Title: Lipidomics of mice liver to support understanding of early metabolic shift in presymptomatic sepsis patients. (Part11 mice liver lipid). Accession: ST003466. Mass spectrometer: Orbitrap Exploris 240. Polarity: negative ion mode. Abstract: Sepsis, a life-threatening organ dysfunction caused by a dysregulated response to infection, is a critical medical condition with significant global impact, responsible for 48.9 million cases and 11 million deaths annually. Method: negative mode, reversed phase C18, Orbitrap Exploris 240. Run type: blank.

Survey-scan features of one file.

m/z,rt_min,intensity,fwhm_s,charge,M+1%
1002.773,21.04,2.0e5,5,-,-
824.808,21.04,2.0e5,5,-,-
1058.791,21.04,1.8e5,5,1,56
882.773,21.04,1.7e5,6,-,-
776.815,21.04,1.7e5,9,-,-
332.922,21.04,1.6e5,5,-,-
1070.759,21.04,1.5e5,9,-,-
201.071,21.04,1.5e5,9,-,-
1006.779,21.04,1.4e5,6,-,-
1018.750,21.04,1.4e5,6,-,-
688.833,21.04,1.3e5,7,-,-
640.842,21.04,1.3e5,10,-,-
1132.727,21.04,1.2e5,4,-,-
606.872,21.04,1.2e5,4,-,-
1028.771,21.04,1.1e5,7,-,-
1142.752,21.04,8.7e4,5,-,-
761.839,21.04,7.9e4,6,-,-
538.883,21.04,6.5e4,4,-,-
864.783,21.04,6.1e4,8,-,-
872.752,21.04,5.9e4,8,-,-
582.880,21.05,7.4e5,7,1,14
378.918,21.05,7.2e5,9,-,-
650.867,21.05,6.7e5,7,-,-
514.893,21.05,6.4e5,9,1,11
446.905,21.05,4.7e5,9,-,-
730.823,21.05,2.9e5,10,-,-
798.810,21.05,2.8e5,8,-,-
400.909,21.05,2.2e5,7,-,-
666.841,21.05,2.0e5,7,-,-
996.760,21.05,1.9e5,5,-,-
802.815,21.05,1.8e5,6,1,79
712.838,21.05,1.5e5,10,-,-
848.812,21.05,1.4e5,7,-,-
1194.763,21.05,1.4e5,4,-,-
696.860,21.05,1.3e5,8,-,-
610.828,21.05,1.3e5,7,-,-
938.792,21.05,1.2e5,7,1,59
764.848,21.05,1.2e5,7,-,-
462.879,21.05,1.2e5,8,-,-
912.789,21.05,1.2e5,9,-,-
1116.752,21.05,1.2e5,3,-,-
1086.741,21.05,1.2e5,5,-,-
1004.768,21.05,1.0e5,7,-,-
474.853,21.05,1.0e5,7,-,-
826.814,21.05,9.2e4,7,-,-
980.773,21.05,8.3e4,8,-,-
1364.680,21.05,8.2e4,3,-,-
500.914,21.05,7.9e4,7,-,-
614.895,21.05,7.4e4,8,-,-
1096.760,21.05,7.4e4,3,-,-
977.768,21.05,7.0e4,7,-,-
788.784,21.05,6.7e4,5,-,-
264.934,21.05,5.9e4,10,-,-
310.931,21.06,3.9e5,21,-,-
662.836,21.06,2.7e5,9,-,-
950.762,21.06,2.4e5,5,-,-
792.796,21.06,1.8e5,7,-,-
928.772,21.06,1.5e5,5,-,-
598.854,21.06,1.5e5,10,-,-
832.834,21.06,1.1e5,7,-,-
678.814,21.06,1.1e5,7,-,-
552.859,21.06,1.1e5,7,-,-
1200.716,21.06,1.0e5,3,-,-
296.951,21.06,9.6e4,11,-,-
846.801,21.06,8.9e4,11,-,-
876.761,21.06,8.6e4,7,-,-
984.785,21.06,8.4e4,5,-,-
974.763,21.06,8.4e4,9,-,-
1012.734,21.06,7.9e4,7,-,-
478.922,21.06,7.7e4,7,-,-
476.921,21.06,6.6e4,7,-,-
770.801,21.06,6.2e4,11,-,-
526.867,21.07,2.6e5,7,-,-
458.880,21.07,2.6e5,7,-,-
390.891,21.07,2.4e5,8,-,-
860.785,21.07,1.8e5,4,-,-
227.967,21.07,1.6e5,9,-,-
1064.747,21.07,1.4e5,5,-,-
530.867,21.07,1.3e5,9,-,-
572.855,21.07,1.3e5,12,-,-
746.802,21.07,1.1e5,7,-,-
542.840,21.07,1.1e5,3,-,-
944.747,21.07,1.0e5,7,-,-
396.891,21.07,5.9e4,7,-,-
254.917,21.08,3.3e5,11,-,-
322.904,21.08,2.7e5,10,-,-
814.788,21.08,1.6e5,5,-,-
906.780,21.08,7.5e4,5,-,-
736.781,21.08,7.3e4,6,-,-
656.825,21.09,1.9e5,8,-,-
724.810,21.09,1.5e5,8,-,-
644.850,21.09,1.3e5,19,-,-
436.884,21.09,8.3e4,5,-,-
922.755,21.09,7.8e4,9,-,-
740.785,21.09,7.1e4,7,-,-
702.816,21.09,7.0e4,11,-,-
990.743,21.09,6.6e4,5,-,-
1148.706,21.09,6.6e4,3,-,-
588.837,21.10,1.5e5,9,-,-
560.886,21.10,1.2e5,18,-,-
